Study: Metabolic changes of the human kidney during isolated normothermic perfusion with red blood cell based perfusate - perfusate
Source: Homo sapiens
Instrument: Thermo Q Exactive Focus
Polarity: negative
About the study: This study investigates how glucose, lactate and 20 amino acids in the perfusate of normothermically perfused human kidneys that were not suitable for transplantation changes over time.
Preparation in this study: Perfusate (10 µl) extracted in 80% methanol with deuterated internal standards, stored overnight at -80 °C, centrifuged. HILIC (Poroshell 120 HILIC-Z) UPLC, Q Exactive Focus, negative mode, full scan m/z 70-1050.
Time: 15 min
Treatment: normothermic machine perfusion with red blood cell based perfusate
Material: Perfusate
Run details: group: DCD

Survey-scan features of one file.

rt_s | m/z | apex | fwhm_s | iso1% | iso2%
479 | 370.124 | 3.1e5 | 32 | - | -
482 | 121.031 | 4.9e5 | 274 | - | -
483 | 84.009 | 3.6e5 | 78 | - | -
485 | 167.021 | 5.6e6 | 12 | 5 | -
485 | 266.088 | 5.9e5 | 28 | - | -
485 | 279.089 | 4.9e5 | 47 | 11 | -
485 | 361.135 | 3.1e5 | 34 | 15 | -
488 | 271.103 | 9.1e5 | 25 | 11 | 2
489 | 220.049 | 3.0e5 | 37 | 20 | -
492 | 217.048 | 1.5e7 | 39 | - | -
492 | 363.150 | 5.1e5 | 23 | 14 | -
493 | 181.072 | 6.1e7 | 33 | 7 | 1
493 | 244.067 | 1.1e7 | 37 | 6 | 2
493 | 241.093 | 6.3e6 | 31 | 8 | 2
493 | 219.045 | 4.7e6 | 39 | - | -
493 | 218.051 | 9.6e5 | 39 | - | -
494 | 163.061 | 6.2e5 | 31 | 7 | -
497 | 227.077 | 6.1e5 | 19 | 7 | 3
497 | 370.140 | 2.8e6 | 26 | - | -
497 | 372.139 | 1.3e6 | 27 | - | -
497 | 146.046 | 1.2e6 | 9 | 6 | -
499 | 371.136 | 1.1e7 | 27 | - | -
499 | 310.114 | 5.3e6 | 7 | 11 | -
499 | 308.098 | 6.3e5 | 7 | 13 | -
499 | 128.035 | 1.4e7 | 8 | 6 | 1
505 | 171.066 | 6.8e5 | 7 | 9 | -
505 | 280.997 | 4.5e5 | 34 | - | -
505 | 164.072 | 1.1e6 | 29 | 10 | -
506 | 185.056 | 3.6e6 | 23 | - | -
506 | 367.135 | 7.4e5 | 8 | 14 | -
510 | 103.004 | 6.4e5 | 14 | 3 | -
511 | 285.045 | 5.6e5 | 79 | - | -
513 | 115.007 | 6.8e5 | 7 | - | -
517 | 130.087 | 3.6e6 | 26 | - | -
520 | 186.103 | 1.4e6 | 150 | - | -
524 | 123.022 | 4.4e5 | 31 | - | -
529 | 132.868 | 1.3e6 | 163 | - | -
529 | 136.863 | 3.1e5 | 147 | - | -
529 | 115.007 | 6.7e5 | 102 | - | -
533 | 203.082 | 5.8e5 | 14 | 12 | -
537 | 128.035 | 3.0e6 | 12 | - | -
537 | 134.865 | 1.2e6 | 138 | - | -
558 | 185.057 | 8.8e5 | 14 | - | -
569 | 180.066 | 7.6e5 | 15 | - | -
570 | 116.072 | 9.1e5 | 20 | - | -
572 | 124.007 | 1.3e6 | 15 | 2 | -
577 | 187.097 | 3.0e5 | 11 | - | -
579 | 114.056 | 3.9e5 | 15 | - | -
585 | 127.001 | 7.0e5 | 57 | - | -
588 | 172.958 | 3.8e5 | 106 | - | -
590 | 231.023 | 2.9e5 | 31 | - | -
591 | 146.966 | 1.8e6 | 85 | - | -
593 | 141.017 | 1.3e7 | 111 | - | -
593 | 156.991 | 5.1e5 | 109 | 5 | -
595 | 105.019 | 3.7e5 | 23 | - | -
596 | 142.020 | 6.5e5 | 102 | - | -
596 | 105.019 | 3.6e5 | 4 | - | -
600 | 105.019 | 3.7e5 | 3 | - | -
608 | 123.022 | 1.1e6 | 28 | 3 | -
608 | 242.052 | 4.5e5 | 22 | 7 | -
608 | 234.976 | 3.7e5 | 74 | - | -
610 | 239.077 | 1.1e6 | 19 | 8 | -
610 | 179.056 | 1.1e6 | 22 | - | -
615 | 105.019 | 3.3e5 | 6 | - | -
617 | 105.019 | 3.2e5 | 28 | - | -
625 | 88.040 | 1.3e6 | 16 | 4 | -
629 | 159.077 | 5.0e5 | 20 | 6 | -
629 | 247.990 | 2.9e5 | 84 | - | -
631 | 118.051 | 5.3e5 | 16 | - | -
636 | 130.062 | 4.4e5 | 11 | 5 | -
644 | 187.097 | 5.0e5 | 13 | - | -
647 | 121.029 | 5.3e5 | 90 | - | -
647 | 104.035 | 3.4e5 | 15 | - | -
648 | 145.062 | 7.9e6 | 12 | 5 | -
648 | 165.019 | 3.1e6 | 83 | - | -
648 | 145.014 | 2.0e6 | 9 | 5 | 1
648 | 232.046 | 3.0e5 | 10 | - | -
648 | 101.024 | 3.0e5 | 19 | 5 | -
648 | 103.004 | 3.3e5 | 37 | - | -
649 | 194.906 | 1.4e6 | 36 | - | -
650 | 195.051 | 3.9e5 | 14 | - | -
650 | 315.041 | 3.2e5 | 6 | 12 | -
652 | 173.009 | 1.3e7 | 13 | 6 | 1
652 | 129.019 | 3.5e6 | 13 | 5 | -
654 | 111.009 | 4.1e5 | 13 | - | -
655 | 352.996 | 2.0e6 | 10 | 9 | 48
655 | 356.992 | 6.4e5 | 10 | 11 | 4
656 | 85.029 | 4.7e5 | 14 | - | -
657 | 348.001 | 2.0e7 | 11 | - | -
657 | 94.990 | 7.7e5 | 23 | - | -
657 | 173.497 | 4.9e5 | 10 | 11 | -
659 | 347.003 | 1.6e7 | 12 | - | -
659 | 357.103 | 1.3e7 | 25 | 13 | 3
659 | 348.999 | 7.2e6 | 11 | 10 | 10
659 | 120.038 | 8.9e5 | 270 | - | -
659 | 351.997 | 3.9e5 | 11 | - | -
660 | 455.071 | 2.8e6 | 6 | 12 | 3
660 | 133.014 | 2.9e5 | 11 | - | -
661 | 146.046 | 4.7e6 | 12 | 5 | 1
662 | 173.995 | 1.2e6 | 11 | 10 | -
662 | 156.085 | 6.7e5 | 9 | - | -
662 | 128.035 | 3.6e5 | 43 | - | -
662 | 157.091 | 5.8e6 | 10 | - | -
663 | 172.998 | 3.2e6 | 11 | - | -
663 | 174.899 | 7.8e5 | 4 | - | -
664 | 389.051 | 3.4e6 | 13 | 11 | 3
665 | 174.899 | 1.1e6 | 2 | - | -
665 | 391.008 | 6.8e5 | 17 | - | -
666 | 464.992 | 4.1e5 | 17 | - | -
666 | 466.989 | 3.6e5 | 17 | 15 | -
667 | 96.960 | 2.3e6 | 12 | - | -
667 | 215.067 | 1.1e6 | 10 | 9 | -
669 | 133.050 | 5.2e5 | 29 | - | -
669 | 117.019 | 6.1e5 | 13 | 5 | -
670 | 329.030 | 5.9e7 | 10 | 10 | 1
670 | 291.083 | 5.1e7 | 12 | 11 | 2
670 | 333.023 | 1.0e6 | 11 | - | -
670 | 329.531 | 7.6e5 | 8 | - | -
670 | 659.066 | 6.8e5 | 8 | 24 | -
670 | 351.012 | 6.7e5 | 11 | 11 | -
670 | 616.115 | 6.0e5 | 11 | 26 | 13
670 | 166.008 | 5.6e5 | 10 | 14 | -
670 | 426.997 | 4.0e5 | 8 | 13 | 5
670 | 158.939 | 3.9e5 | 12 | 17 | 13
670 | 494.049 | 3.1e5 | 7 | 41 | -
670 | 164.011 | 2.6e7 | 11 | 11 | -
670 | 87.009 | 1.2e6 | 41 | 4 | -
670 | 307.554 | 3.9e5 | 10 | - | -
670 | 313.052 | 3.1e6 | 6 | 17 | 12
671 | 172.901 | 1.3e6 | 13 | - | -
672 | 174.899 | 1.3e6 | 12 | - | -
672 | 156.023 | 9.2e5 | 5 | 13 | -
674 | 128.951 | 4.6e5 | 10 | - | -
674 | 145.050 | 5.8e5 | 11 | 8 | -
676 | 112.985 | 4.6e5 | 269 | - | -
676 | 116.928 | 6.2e5 | 27 | - | -
679 | 174.899 | 8.0e5 | 9 | - | -
682 | 286.078 | 4.2e6 | 65 | - | -
682 | 288.072 | 2.0e7 | 12 | 12 | 2
682 | 346.099 | 1.0e7 | 87 | 13 | -
682 | 270.062 | 4.6e5 | 11 | 13 | -
682 | 387.997 | 3.3e5 | 10 | 19 | -
682 | 99.006 | 3.1e5 | 23 | - | -
683 | 563.182 | 2.8e6 | 10 | - | -
683 | 503.161 | 1.4e6 | 10 | - | -
685 | 564.186 | 5.8e5 | 11 | - | -
685 | 177.040 | 3.3e5 | 32 | - | -
688 | 227.005 | 3.9e5 | 117 | - | -
690 | 289.104 | 4.3e6 | 10 | 11 | -
692 | 389.060 | 5.3e5 | 8 | 11 | -
693 | 194.906 | 9.1e5 | 7 | - | -
694 | 155.002 | 5.0e6 | 201 | - | -
694 | 194.946 | 7.9e5 | 6 | - | -
694 | 175.061 | 6.5e5 | 16 | 7 | -
694 | 387.081 | 3.7e5 | 8 | - | -
694 | 455.081 | 3.1e5 | 9 | 15 | -
694 | 94.980 | 1.6e6 | 71 | - | -
694 | 366.044 | 8.4e5 | 10 | 11 | 7
694 | 78.959 | 6.4e5 | 7 | - | -
695 | 196.895 | 1.3e6 | 6 | - | -
695 | 180.900 | 5.3e5 | 5 | - | -
696 | 96.969 | 9.1e6 | 12 | - | -
696 | 78.959 | 7.1e5 | 1 | - | -
699 | 174.892 | 5.8e5 | 2 | - | -
699 | 272.933 | 3.5e6 | 10 | - | -
699 | 272.924 | 9.0e5 | 27 | - | -
700 | 78.958 | 1.0e6 | 3 | - | -
700 | 174.896 | 7.0e5 | 3 | - | -
700 | 88.988 | 2.5e6 | 12 | - | -
700 | 235.973 | 3.4e5 | 6 | - | -
701 | 78.958 | 1.7e6 | 3 | - | -
701 | 448.898 | 1.6e6 | 11 | - | -
701 | 533.067 | 1.4e6 | 14 | - | -
701 | 256.947 | 3.8e5 | 16 | - | -
701 | 462.042 | 3.4e6 | 28 | - | -
701 | 583.974 | 7.6e5 | 21 | 20 | -
701 | 291.083 | 6.8e5 | 14 | - | -
701 | 465.068 | 4.2e5 | 9 | - | -
701 | 426.020 | 3.2e5 | 14 | - | -
702 | 372.890 | 3.4e5 | 12 | - | -
703 | 78.958 | 1.9e6 | 3 | - | -
703 | 158.950 | 1.4e6 | 18 | - | -
703 | 290.897 | 1.1e6 | 23 | - | -
703 | 291.895 | 8.7e5 | 20 | - | -
703 | 408.835 | 4.0e5 | 13 | - | -
703 | 203.415 | 1.3e6 | 9 | 30 | -
703 | 358.905 | 5.9e5 | 15 | - | -
703 | 799.339 | 4.1e5 | 7 | - | -
704 | 878.806 | 1.6e6 | 11 | - | -
704 | 406.840 | 1.0e6 | 14 | - | -
704 | 191.019 | 1.7e7 | 17 | 7 | -
704 | 174.907 | 4.7e5 | 9 | - | -
704 | 351.101 | 4.1e5 | 5 | - | -
704 | 156.998 | 4.4e5 | 12 | - | -
704 | 350.740 | 4.3e5 | 12 | - | -
704 | 791.327 | 3.2e5 | 4 | - | -
705 | 975.297 | 3.5e5 | 7 | - | -
705 | 156.999 | 3.4e5 | 6 | - | -
705 | 292.893 | 4.7e5 | 19 | - | -
705 | 450.875 | 4.0e5 | 5 | - | -
705 | 407.838 | 9.7e5 | 14 | - | -
705 | 614.866 | 9.1e5 | 10 | - | -
705 | 731.391 | 5.7e5 | 11 | - | -
705 | 582.803 | 3.9e5 | 12 | - | -
705 | 133.014 | 3.4e5 | 14 | - | -
705 | 466.863 | 3.0e5 | 8 | 40 | -
706 | 702.846 | 6.6e6 | 11 | 7 | 3
706 | 444.032 | 1.5e6 | 20 | 17 | -
706 | 138.935 | 3.8e5 | 14 | - | -
706 | 703.348 | 3.0e5 | 8 | - | -
706 | 350.920 | 3.2e8 | 16 | 2 | 2
706 | 526.884 | 4.3e7 | 14 | - | -
706 | 790.827 | 2.0e6 | 10 | - | -
706 | 528.888 | 1.5e6 | 14 | - | -
706 | 256.939 | 1.1e6 | 12 | - | -
706 | 819.371 | 6.0e5 | 10 | - | -
706 | 887.319 | 4.9e5 | 10 | - | -
706 | 583.802 | 4.8e5 | 12 | - | -
706 | 185.941 | 4.6e5 | 13 | - | -
706 | 174.956 | 9.5e8 | 19 | 1 | 1
706 | 156.946 | 1.5e8 | 19 | 1 | -
706 | 78.958 | 2.3e6 | 8 | - | -
706 | 464.036 | 6.2e5 | 22 | - | -
706 | 372.879 | 4.0e5 | 13 | - | -
706 | 193.024 | 3.3e5 | 12 | - | -
707 | 80.975 | 2.4e6 | 19 | - | -
707 | 202.916 | 7.6e5 | 12 | - | -
707 | 966.786 | 4.5e5 | 8 | - | -
707 | 111.009 | 3.0e5 | 16 | - | -
707 | 527.888 | 1.7e6 | 13 | - | -
707 | 550.829 | 5.7e5 | 16 | - | -
707 | 460.860 | 4.4e5 | 9 | - | -
707 | 388.867 | 3.1e5 | 10 | - | -
708 | 726.792 | 6.9e5 | 15 | - | -
708 | 432.903 | 5.5e5 | 12 | - | -
708 | 995.328 | 3.3e5 | 4 | - | -
708 | 759.935 | 3.2e5 | 15 | - | -
708 | 284.897 | 5.1e5 | 18 | - | -
708 | 366.983 | 4.4e5 | 16 | - | -
709 | 907.350 | 4.4e5 | 12 | - | -
709 | 548.867 | 8.2e5 | 19 | - | -
710 | 638.005 | 1.3e6 | 22 | - | -
710 | 200.953 | 8.3e5 | 17 | - | -
710 | 156.895 | 3.2e5 | 8 | - | -
710 | 372.902 | 1.8e6 | 25 | - | -
710 | 252.934 | 8.5e5 | 17 | - | -
710 | 175.006 | 3.9e5 | 4 | - | -
711 | 174.896 | 2.0e6 | 10 | - | -
711 | 392.876 | 2.7e6 | 22 | - | -
711 | 78.958 | 2.1e6 | 3 | - | -
711 | 463.044 | 5.1e5 | 26 | - | -
712 | 374.866 | 4.2e5 | 17 | - | -
712 | 234.923 | 1.7e6 | 20 | - | -
712 | 96.969 | 1.6e6 | 20 | - | -
712 | 350.749 | 3.3e5 | 6 | - | -
712 | 174.893 | 1.6e6 | 4 | - | -
713 | 73.029 | 8.2e5 | 11 | - | -
714 | 78.959 | 1.6e6 | 5 | - | -
715 | 175.020 | 1.2e6 | 2 | - | -
715 | 274.882 | 2.7e6 | 35 | - | -
715 | 275.882 | 3.4e5 | 19 | - | -
716 | 174.893 | 1.2e6 | 3 | - | -
717 | 332.910 | 3.6e5 | 23 | - | -
718 | 174.896 | 1.1e6 | 2 | - | -
718 | 120.038 | 6.9e5 | 2 | - | -
719 | 78.958 | 1.2e6 | 14 | - | -
719 | 174.893 | 1.0e6 | 1 | - | -
720 | 175.020 | 9.6e5 | 3 | - | -
723 | 305.875 | 4.5e5 | 15 | 26 | -
723 | 73.029 | 6.7e5 | 5 | - | -
727 | 174.893 | 6.7e5 | 3 | - | -
727 | 564.840 | 1.6e6 | 16 | - | -
728 | 78.958 | 7.9e5 | 3 | - | -
728 | 239.016 | 5.1e5 | 15 | - | -
728 | 115.007 | 3.1e5 | 8 | - | -
730 | 78.958 | 7.2e5 | 4 | - | -
730 | 390.873 | 4.4e5 | 14 | - | -
730 | 175.018 | 6.3e5 | 6 | - | -
731 | 499.998 | 3.8e5 | 17 | - | -
731 | 388.876 | 6.7e6 | 16 | 3 | -
732 | 602.796 | 4.3e5 | 13 | - | -
732 | 212.912 | 2.0e7 | 17 | 1 | 7
732 | 174.893 | 5.7e5 | 6 | - | -
733 | 312.887 | 4.2e5 | 14 | - | -
734 | 308.900 | 9.8e5 | 17 | - | -
735 | 156.991 | 3.4e7 | 19 | - | -
735 | 272.933 | 3.6e6 | 17 | - | -
735 | 310.889 | 3.2e6 | 13 | - | -
735 | 426.832 | 1.6e6 | 13 | 3 | -
735 | 158.970 | 9.5e5 | 15 | - | -
735 | 464.788 | 3.7e5 | 11 | - | -
736 | 142.975 | 4.5e5 | 17 | - | -
736 | 114.980 | 3.6e5 | 15 | - | -
736 | 80.975 | 6.0e5 | 8 | - | -
736 | 175.020 | 4.6e5 | 3 | - | -
737 | 158.989 | 2.7e6 | 18 | 4 | -
737 | 174.895 | 5.6e5 | 3 | - | -
737 | 444.077 | 4.5e5 | 17 | - | -
737 | 254.968 | 4.4e5 | 13 | - | -
738 | 174.892 | 3.9e5 | 2 | - | -
738 | 157.994 | 1.5e6 | 18 | - | -
738 | 137.996 | 8.6e5 | 16 | - | -
739 | 115.007 | 3.0e5 | 5 | - | -
740 | 78.958 | 6.1e5 | 7 | - | -
740 | 192.023 | 8.3e5 | 8 | - | -
741 | 291.083 | 1.4e6 | 4 | 11 | -
741 | 448.814 | 4.1e5 | 6 | - | -
741 | 174.893 | 3.4e5 | 3 | - | -
742 | 165.019 | 2.0e6 | 11 | - | -
742 | 410.858 | 1.6e6 | 7 | - | -
742 | 175.060 | 7.9e5 | 4 | 9 | -
742 | 239.016 | 6.0e5 | 2 | - | -
742 | 147.030 | 4.2e5 | 6 | - | -
742 | 175.020 | 4.0e5 | 1 | - | -
743 | 196.983 | 7.1e5 | 10 | - | -
743 | 141.061 | 4.0e5 | 2 | - | -
743 | 372.902 | 5.3e6 | 12 | 3 | 2
743 | 294.915 | 5.1e6 | 8 | 4 | 6
743 | 432.840 | 9.6e5 | 7 | - | -
743 | 316.897 | 7.4e5 | 9 | - | -
743 | 548.866 | 3.2e5 | 8 | - | -
744 | 514.843 | 3.2e5 | 7 | - | -
746 | 238.994 | 1.6e6 | 10 | - | -
746 | 376.918 | 9.8e5 | 10 | 7 | -
746 | 175.020 | 3.3e5 | 4 | - | -
746 | 256.960 | 9.2e6 | 36 | - | -
746 | 394.884 | 3.6e6 | 29 | - | -
746 | 320.997 | 1.1e6 | 11 | - | -
746 | 262.955 | 7.3e5 | 8 | - | -
746 | 458.922 | 4.1e5 | 10 | - | -
746 | 398.901 | 3.7e5 | 9 | - | -
746 | 484.024 | 3.7e5 | 51 | 22 | -
746 | 344.958 | 3.3e5 | 10 | - | -
746 | 278.986 | 8.0e5 | 10 | - | -
746 | 78.958 | 5.6e5 | 9 | - | -
746 | 360.989 | 4.3e5 | 9 | 9 | -
747 | 178.972 | 3.3e5 | 25 | - | -
747 | 403.000 | 3.9e5 | 13 | 15 | -
747 | 140.970 | 3.8e5 | 2 | - | -
748 | 196.938 | 4.5e7 | 36 | 1 | -
749 | 141.061 | 7.9e5 | 1 | - | -
749 | 78.958 | 5.2e5 | 8 | - | -
749 | 218.920 | 4.0e5 | 36 | - | -
750 | 140.972 | 8.6e5 | 7 | - | -
750 | 198.943 | 5.3e5 | 35 | - | -
750 | 257.963 | 3.1e5 | 31 | - | -
751 | 416.866 | 2.7e6 | 25 | - | -
751 | 141.062 | 8.8e5 | 3 | - | -
751 | 120.038 | 8.2e5 | 34 | - | -
752 | 143.021 | 2.9e6 | 26 | - | -
752 | 101.981 | 4.8e5 | 16 | - | -
752 | 580.872 | 4.4e5 | 16 | - | -
753 | 141.061 | 9.4e5 | 2 | - | -
753 | 225.024 | 4.6e5 | 19 | - | -
753 | 278.941 | 2.6e7 | 26 | 3 | -
753 | 116.928 | 3.2e6 | 15 | - | -
753 | 498.869 | 1.1e6 | 21 | - | -
753 | 182.013 | 6.6e5 | 23 | - | -
753 | 492.990 | 5.6e5 | 13 | - | -
753 | 224.999 | 4.0e5 | 24 | - | -
753 | 628.935 | 3.6e5 | 11 | - | -
753 | 450.979 | 3.4e5 | 13 | - | -
754 | 360.944 | 7.3e6 | 19 | - | -
754 | 263.012 | 7.2e6 | 19 | 6 | 2
754 | 387.026 | 4.5e6 | 15 | 11 | -
754 | 300.923 | 3.9e6 | 24 | - | -
754 | 442.948 | 2.7e6 | 17 | 9 | 3
754 | 328.984 | 2.3e6 | 18 | 9 | -
754 | 464.930 | 1.5e6 | 16 | 10 | -
754 | 450.085 | 7.8e5 | 25 | 18 | -
754 | 546.932 | 7.2e5 | 14 | - | -
754 | 209.004 | 5.7e5 | 18 | - | -
754 | 404.909 | 5.5e5 | 17 | - | -
754 | 291.007 | 4.0e5 | 16 | - | -
754 | 264.926 | 3.8e5 | 24 | - | -
754 | 574.993 | 3.2e5 | 12 | - | -
754 | 509.021 | 3.1e5 | 9 | - | -
754 | 532.088 | 3.1e5 | 17 | - | -
754 | 382.926 | 2.2e6 | 17 | - | -
754 | 194.906 | 1.2e6 | 19 | - | -
754 | 469.029 | 1.2e6 | 11 | 15 | 7
754 | 141.063 | 8.5e5 | 2 | - | -
754 | 223.020 | 3.9e7 | 21 | 6 | -
754 | 305.023 | 1.7e7 | 17 | - | -
754 | 410.987 | 1.4e6 | 15 | 12 | 5
754 | 427.019 | 9.8e5 | 15 | - | -
754 | 120.038 | 7.7e5 | 4 | - | -
754 | 340.916 | 6.3e5 | 23 | - | -
754 | 117.929 | 3.6e5 | 14 | - | -
754 | 520.851 | 3.4e5 | 18 | - | -
755 | 280.946 | 4.0e5 | 25 | - | -
755 | 486.912 | 3.1e5 | 15 | - | -
755 | 345.015 | 3.5e6 | 16 | - | -
755 | 524.951 | 7.5e5 | 14 | 11 | -
755 | 551.032 | 3.3e5 | 11 | - | -
755 | 307.027 | 3.1e5 | 14 | - | -
756 | 127.001 | 3.6e6 | 26 | - | -
756 | 361.948 | 4.4e5 | 18 | - | -
756 | 352.945 | 3.7e5 | 18 | - | -
756 | 144.975 | 4.1e5 | 42 | - | -
